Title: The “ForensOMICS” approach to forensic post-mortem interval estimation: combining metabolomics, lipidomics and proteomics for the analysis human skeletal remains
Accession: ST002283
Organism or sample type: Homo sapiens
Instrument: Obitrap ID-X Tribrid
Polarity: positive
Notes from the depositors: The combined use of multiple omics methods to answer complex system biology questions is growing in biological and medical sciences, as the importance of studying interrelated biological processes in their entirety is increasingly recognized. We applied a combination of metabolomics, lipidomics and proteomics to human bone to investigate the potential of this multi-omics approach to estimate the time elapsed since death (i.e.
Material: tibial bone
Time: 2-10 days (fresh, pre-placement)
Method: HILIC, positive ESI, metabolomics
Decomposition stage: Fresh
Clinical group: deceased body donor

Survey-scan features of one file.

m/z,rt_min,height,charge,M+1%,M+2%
621.391,4.44,3.1e5,1,22,-
221.016,4.44,3.0e5,-,-,-
709.443,4.44,2.9e5,-,-,-
505.890,4.44,2.6e5,-,-,-
770.548,4.44,2.5e5,-,-,-
857.596,4.44,2.5e5,-,-,-
578.077,4.44,2.5e5,-,-,-
469.024,4.44,2.4e5,3,44,-
799.555,4.44,2.4e5,-,-,-
239.033,4.44,2.2e5,-,-,-
652.409,4.44,2.2e5,1,29,-
548.392,4.44,2.2e5,3,97,-
777.542,4.44,2.2e5,2,128,-
550.418,4.44,2.1e5,-,-,-
371.192,4.44,2.1e5,-,-,-
731.456,4.44,2.1e5,1,43,-
665.919,4.44,2.0e5,-,-,-
491.875,4.44,1.9e5,-,-,-
534.051,4.44,1.9e5,3,72,-
607.093,4.44,1.9e5,3,90,-
173.463,4.44,1.9e5,-,-,-
269.002,4.44,1.9e5,-,-,-
734.519,4.44,1.9e5,-,-,-
624.454,4.44,1.8e5,-,-,-
183.076,4.44,1.7e5,-,-,-
538.010,4.44,1.7e5,-,-,-
775.482,4.44,1.7e5,2,109,-
592.752,4.44,1.6e5,-,-,-
483.877,4.44,1.6e5,-,-,-
482.404,4.44,1.6e5,1,28,-
471.022,4.44,1.6e5,-,-,-
843.580,4.44,1.5e5,-,-,-
433.094,4.44,1.5e5,-,-,-
596.376,4.44,1.5e5,-,-,-
660.984,4.44,1.5e5,-,-,-
477.309,4.44,1.5e5,-,-,-
905.694,4.44,1.4e5,-,-,-
581.701,4.44,1.4e5,-,-,-
696.435,4.44,1.4e5,-,-,-
749.036,4.44,1.4e5,-,-,-
407.061,4.44,1.4e5,-,-,-
876.659,4.44,1.3e5,1,68,-
923.635,4.44,1.3e5,1,58,-
307.137,4.44,1.2e5,-,-,-
817.641,4.44,1.2e5,-,-,-
556.440,4.44,1.2e5,-,-,-
521.334,4.44,1.2e5,-,-,-
993.746,4.44,1.2e5,1,42,-
433.283,4.44,1.2e5,-,-,-
223.014,4.44,1.1e5,-,-,-
651.119,4.44,1.1e5,3,81,-
833.635,4.44,1.1e5,-,-,-
496.420,4.44,1.1e5,-,-,-
861.667,4.44,1.1e5,-,-,-
511.326,4.44,1.1e5,2,65,-
597.750,4.44,1.1e5,3,105,-
567.695,4.44,1.0e5,-,-,-
744.581,4.44,1.0e5,1,72,-
445.287,4.44,1.0e5,-,-,-
194.117,4.44,1.0e5,-,-,-
700.555,4.44,9.9e4,-,-,-
422.052,4.44,9.7e4,-,-,-
128.081,4.44,9.4e4,-,-,-
524.451,4.44,9.3e4,-,-,-
612.503,4.44,9.3e4,-,-,-
464.298,4.44,9.0e4,-,-,-
539.717,4.44,8.8e4,-,-,-
540.445,4.44,8.7e4,-,-,-
841.522,4.44,8.5e4,-,-,-
760.461,4.44,8.5e4,-,-,-
804.486,4.44,8.3e4,-,-,-
207.996,4.44,8.2e4,-,-,-
452.394,4.44,8.2e4,-,-,-
887.606,4.44,8.1e4,-,-,-
533.841,4.44,8.1e4,-,-,-
822.571,4.44,8.0e4,-,-,-
716.435,4.44,8.0e4,-,-,-
866.096,4.44,8.0e4,-,-,-
902.624,4.44,7.8e4,-,-,-
332.330,4.44,7.8e4,-,-,-
569.067,4.44,7.8e4,-,-,-
424.363,4.44,7.8e4,-,-,-
965.715,4.44,7.7e4,-,-,-
363.165,4.44,7.4e4,-,-,-
564.070,4.44,7.4e4,-,-,-
553.019,4.44,7.3e4,-,-,-
583.408,4.44,7.2e4,-,-,-
327.381,4.44,6.9e4,-,-,-
936.565,4.44,6.8e4,-,-,-
612.425,4.44,6.6e4,3,103,-
435.091,4.44,6.6e4,-,-,-
162.008,4.44,6.4e4,-,-,-
708.509,4.44,6.1e4,-,-,-
666.129,4.44,6.0e4,3,141,-
139.123,4.44,6.0e4,-,-,-
489.156,4.44,5.9e4,-,-,-
798.499,4.44,5.8e4,-,-,-
892.539,4.44,5.8e4,-,-,-
345.231,4.44,5.7e4,-,-,-
381.987,4.44,5.6e4,-,-,-
489.814,4.44,5.5e4,-,-,-
641.537,4.44,5.5e4,-,-,-
439.381,4.44,5.3e4,-,-,-
467.802,4.44,5.3e4,-,-,-
600.466,4.44,5.0e4,-,-,-
302.004,4.44,5.0e4,-,-,-
200.102,4.45,2.1e5,-,-,-
438.297,4.45,1.2e5,1,35,-
187.126,4.45,6.6e4,-,-,-
393.209,4.45,5.1e4,-,-,-
494.322,4.47,1.8e5,-,-,-
405.063,4.47,1.3e5,-,-,-
611.051,4.47,1.0e5,-,-,-
286.175,4.47,8.3e4,-,-,-
456.244,4.47,8.1e4,-,-,-
572.932,4.47,7.0e4,-,-,-
127.086,4.47,6.7e4,-,-,-
392.373,4.47,5.1e4,-,-,-
155.117,4.47,5.0e4,-,-,-
155.081,4.47,5.0e4,-,-,-
293.121,4.50,2.8e5,1,11,-
170.081,4.50,7.3e4,-,-,-
329.192,4.50,6.0e4,-,-,-
197.091,4.51,8.3e4,-,-,-
254.113,4.52,2.7e5,1,15,-
271.139,4.52,2.2e5,1,17,-
253.129,4.52,5.3e4,-,-,-
203.138,4.53,1.6e5,-,-,-
143.081,4.53,1.2e5,-,-,-
482.324,4.53,6.6e4,-,-,-
316.197,4.53,5.8e4,-,-,-
329.181,4.54,1.0e5,-,-,-
482.360,4.56,2.4e5,-,-,-
302.195,4.56,1.8e5,-,-,-
493.649,4.56,1.8e5,-,-,-
596.377,4.56,1.8e5,3,63,-
792.561,4.56,1.7e5,-,-,-
182.089,4.56,1.5e5,-,-,-
181.144,4.56,1.4e5,-,-,-
508.659,4.56,1.3e5,-,-,-
622.103,4.56,1.2e5,-,-,-
836.587,4.56,1.0e5,-,-,-
901.624,4.56,9.9e4,1,58,-
636.444,4.56,8.7e4,-,-,-
249.123,4.56,8.4e4,-,-,-
201.159,4.56,6.9e4,-,-,-
351.163,4.56,6.9e4,-,-,-
644.407,4.56,6.4e4,-,-,-
655.078,4.56,5.9e4,-,-,-
613.094,4.56,5.6e4,-,-,-
188.102,4.56,5.3e4,-,-,-
114.102,4.56,5.2e4,-,-,-
543.339,4.56,5.0e4,-,-,-
185.128,4.56,4.9e4,-,-,-
721.505,4.57,1.2e5,1,53,-
262.201,4.57,6.9e4,-,-,-
842.023,4.57,6.6e4,-,-,-
668.982,4.57,6.6e4,-,-,-
685.564,4.57,4.8e4,-,-,-
195.160,4.59,2.9e5,1,13,-
820.011,4.59,1.0e5,-,-,-
184.985,4.59,6.0e4,-,-,-
383.192,4.59,5.0e4,-,-,-
668.480,4.60,1.8e5,-,-,-
312.155,4.60,5.5e4,-,-,-
904.690,4.61,2.2e5,-,-,-
144.113,4.61,1.9e5,-,-,-
173.463,4.61,1.7e5,-,-,-
705.011,4.61,1.5e5,-,-,-
731.958,4.61,1.5e5,-,-,-
753.971,4.61,1.3e5,-,-,-
438.378,4.61,1.2e5,-,-,-
682.997,4.61,1.2e5,-,-,-
400.218,4.61,1.1e5,-,-,-
397.208,4.61,9.0e4,-,-,-
593.087,4.61,8.6e4,-,-,-
680.478,4.61,8.5e4,-,-,-
902.124,4.61,8.4e4,-,-,-
552.482,4.61,8.4e4,-,-,-
611.386,4.61,7.6e4,-,-,-
637.113,4.61,6.6e4,-,-,-
422.201,4.61,6.6e4,-,-,-
776.485,4.61,5.6e4,-,-,-
528.906,4.61,5.6e4,-,-,-
189.123,4.61,5.0e4,-,-,-
139.987,4.61,4.8e4,-,-,-
266.110,4.62,1.0e5,-,-,-
858.098,4.63,1.6e5,-,-,-
244.128,4.63,1.0e5,-,-,-
155.117,4.63,5.6e4,-,-,-
992.743,4.64,1.6e5,-,-,-
242.149,4.64,5.9e4,-,-,-
910.122,4.64,4.9e4,-,-,-
158.117,4.65,7.0e4,-,-,-
585.334,4.65,6.1e4,-,-,-
513.817,4.66,8.5e4,-,-,-
521.771,4.66,6.0e4,-,-,-
495.813,4.66,5.3e4,-,-,-
159.076,4.66,5.0e4,-,-,-
754.473,4.67,6.7e4,-,-,-
181.058,4.67,6.1e4,-,-,-
349.183,4.67,6.0e4,-,-,-
656.529,4.68,1.0e5,-,-,-
339.166,4.68,9.5e4,-,-,-
793.062,4.68,7.8e4,-,-,-
887.607,4.68,6.6e4,-,-,-
924.138,4.68,6.5e4,-,-,-
537.534,4.68,5.7e4,-,-,-
285.155,4.68,5.7e4,-,-,-
437.235,4.68,5.2e4,-,-,-
156.076,4.68,5.1e4,-,-,-
151.061,4.69,7.5e4,-,-,-
110.071,4.69,5.2e4,-,-,-
216.097,4.70,1.2e5,-,-,-
377.143,4.71,1.3e5,-,-,-
199.071,4.71,8.2e4,-,-,-
326.236,4.71,5.2e4,-,-,-
365.143,4.71,5.2e4,-,-,-
355.161,4.72,2.1e5,1,20,-
519.041,4.72,5.3e4,-,-,-
430.229,4.72,5.0e4,-,-,-
325.232,4.75,3.1e5,-,-,-
363.165,4.75,8.0e4,-,-,-
170.092,4.75,7.1e4,-,-,-
316.197,4.75,5.9e4,-,-,-
255.116,4.75,5.2e4,-,-,-
226.118,4.76,1.2e5,-,-,-
330.213,4.76,5.6e4,-,-,-
309.095,4.76,5.5e4,-,-,-
271.139,4.77,1.9e5,-,-,-
183.076,4.77,1.6e5,-,-,-
270.144,4.77,1.3e5,-,-,-
468.307,4.77,7.4e4,-,-,-
514.226,4.77,6.3e4,-,-,-
356.192,4.77,6.1e4,-,-,-
329.192,4.78,7.1e4,-,-,-
492.244,4.79,3.6e5,1,25,-
130.097,4.79,1.5e5,-,-,-
287.232,4.79,5.7e4,-,-,-
453.784,4.81,1.1e5,-,-,-
371.192,4.81,8.2e4,-,-,-
848.513,4.81,7.0e4,-,-,-
640.402,4.81,6.4e4,-,-,-
519.376,4.81,5.9e4,-,-,-
315.165,4.81,5.3e4,-,-,-
192.113,4.83,1.3e5,-,-,-
468.244,4.84,6.2e4,-,-,-
256.128,4.84,5.8e4,-,-,-
946.152,4.84,5.3e4,-,-,-
129.085,4.85,3.5e5,-,-,-
442.229,4.85,1.2e5,-,-,-
245.160,4.85,7.7e4,-,-,-
311.170,4.86,1.2e5,-,-,-
295.137,4.86,5.4e4,-,-,-
241.129,4.86,4.8e4,-,-,-
351.163,4.87,2.7e5,-,-,-
312.154,4.87,1.3e5,-,-,-
105.065,4.87,4.9e4,-,-,-
129.078,4.89,6.3e4,-,-,-
864.036,4.89,5.0e4,-,-,-
111.055,4.90,8.0e4,-,-,-
330.165,4.90,7.7e4,-,-,-
713.008,4.90,5.8e4,-,-,-
213.086,4.90,5.3e4,-,-,-
199.107,4.91,9.0e4,-,-,-
732.459,4.91,7.5e4,-,-,-
118.122,4.91,6.3e4,-,-,-
217.105,4.91,4.8e4,-,-,-
171.123,4.92,1.9e5,-,-,-
228.097,4.92,1.7e5,-,-,-
245.124,4.92,7.9e4,-,-,-
212.102,4.93,1.6e5,-,-,-
245.185,4.93,8.0e4,-,-,-
837.088,4.93,5.2e4,-,-,-
267.106,4.94,2.9e5,1,10,-
174.123,4.94,1.8e5,-,-,-
252.095,4.95,2.2e5,-,-,-
279.169,4.95,1.8e5,-,-,-
879.610,4.95,1.3e5,-,-,-
710.447,4.95,7.3e4,-,-,-
385.171,4.95,6.5e4,-,-,-
230.113,4.95,6.4e4,-,-,-
200.102,4.95,5.7e4,-,-,-
626.061,4.95,5.5e4,-,-,-
584.472,4.95,5.5e4,-,-,-
482.260,4.95,5.0e4,-,-,-
184.063,4.96,2.4e5,-,-,-
173.460,4.96,1.1e5,-,-,-
844.083,4.96,9.7e4,-,-,-
185.091,4.96,7.8e4,-,-,-
492.815,4.96,7.6e4,-,-,-
131.081,4.96,6.3e4,-,-,-
352.158,4.96,5.6e4,-,-,-
280.096,4.96,5.5e4,-,-,-
206.045,4.96,5.4e4,-,-,-
187.107,4.96,5.1e4,-,-,-
482.323,4.98,5.6e4,-,-,-
355.208,5.01,5.3e4,-,-,-
143.117,5.03,1.0e5,-,-,-
257.112,5.04,1.6e5,-,-,-
297.155,5.04,1.5e5,-,-,-
267.144,5.04,6.3e4,-,-,-
270.144,5.05,1.3e5,-,-,-
422.201,5.05,6.3e4,-,-,-
241.165,5.05,4.8e4,-,-,-
330.213,5.05,4.8e4,-,-,-
319.137,5.06,7.3e4,-,-,-
400.218,5.06,6.3e4,-,-,-
137.039,5.07,1.6e5,-,-,-
515.229,5.07,7.0e4,-,-,-
456.208,5.08,1.7e5,-,-,-
449.211,5.08,8.8e4,-,-,-
475.218,5.08,8.6e4,-,-,-
494.250,5.08,7.0e4,-,-,-
626.396,5.08,5.3e4,-,-,-
478.190,5.09,2.1e5,-,-,-
427.229,5.09,1.3e5,-,-,-
514.226,5.10,1.9e5,-,-,-
175.001,5.10,1.1e5,-,-,-
181.009,5.11,1.5e5,-,-,-
273.083,5.11,1.1e5,-,-,-
258.952,5.11,9.2e4,-,-,-
773.616,5.11,6.9e4,-,-,-
646.969,5.11,6.4e4,-,-,-
457.211,5.11,6.2e4,-,-,-
555.854,5.11,6.2e4,-,-,-
735.021,5.11,6.0e4,-,-,-
784.488,5.11,5.9e4,-,-,-
160.024,5.11,5.9e4,-,-,-
317.047,5.11,5.6e4,-,-,-
815.075,5.11,5.0e4,-,-,-
119.035,5.11,4.9e4,-,-,-
114.060,5.12,1.4e5,-,-,-
625.727,5.12,8.9e4,-,-,-
568.477,5.12,7.8e4,-,-,-
325.150,5.12,6.9e4,-,-,-
341.181,5.12,5.7e4,-,-,-
494.318,5.12,5.4e4,-,-,-
328.010,5.13,5.1e4,-,-,-
137.040,5.14,3.5e5,-,-,-
137.498,5.14,7.7e4,-,-,-
137.066,5.14,6.6e4,-,-,-
136.048,5.15,3.7e5,-,-,-
114.051,5.15,1.7e5,-,-,-
250.104,5.15,1.5e5,-,-,-
605.303,5.15,7.8e4,-,-,-
272.086,5.16,1.5e5,-,-,-
626.062,5.16,5.6e4,-,-,-
173.460,5.18,2.2e5,-,-,-
235.973,5.18,1.9e5,-,-,-
902.125,5.18,1.1e5,-,-,-
291.044,5.18,8.5e4,-,-,-
554.392,5.18,5.0e4,-,-,-
113.723,5.18,1.2e5,-,-,-
114.409,5.18,1.2e5,-,-,-
114.412,5.18,6.9e4,-,-,-
349.032,5.18,6.6e4,-,-,-
293.121,5.19,1.7e5,-,-,-
289.046,5.19,1.6e5,-,-,-
271.139,5.19,1.5e5,-,-,-
384.199,5.19,8.3e4,-,-,-
773.616,5.19,6.3e4,-,-,-
612.759,5.19,5.8e4,-,-,-
437.235,5.19,5.7e4,-,-,-
113.721,5.19,5.6e4,-,-,-
151.144,5.20,2.9e5,-,-,-
173.463,5.20,2.7e5,-,-,-
204.122,5.20,8.2e4,-,-,-
228.121,5.20,7.2e4,-,-,-
572.933,5.20,6.3e4,-,-,-
174.123,5.21,7.4e4,-,-,-
253.129,5.21,5.8e4,-,-,-
607.762,5.23,7.0e4,-,-,-
346.277,5.23,5.2e4,-,-,-
668.480,5.25,1.5e5,-,-,-
592.418,5.25,1.3e5,-,-,-
641.776,5.25,4.8e4,-,-,-
660.985,5.26,8.2e4,-,-,-
637.113,5.27,5.8e4,-,-,-
204.134,5.29,1.4e5,-,-,-
118.086,5.30,9.5e4,-,-,-
656.530,5.30,5.5e4,-,-,-
624.955,5.30,5.2e4,-,-,-
368.193,5.30,5.0e4,-,-,-
408.368,5.30,4.9e4,-,-,-
214.118,5.31,2.2e5,1,10,-
226.079,5.31,8.0e4,-,-,-
598.084,5.31,5.7e4,-,-,-
197.092,5.31,5.5e4,-,-,-
236.100,5.32,5.1e4,-,-,-
289.040,5.33,7.3e4,-,-,-
565.359,5.34,6.0e4,-,-,-
577.867,5.34,5.5e4,-,-,-
789.611,5.34,4.8e4,-,-,-
721.505,5.35,7.3e4,1,62,-
286.186,5.35,5.9e4,-,-,-
483.187,5.36,8.6e4,-,-,-
464.299,5.36,7.6e4,-,-,-
666.421,5.36,7.6e4,-,-,-
337.148,5.38,6.2e4,-,-,-
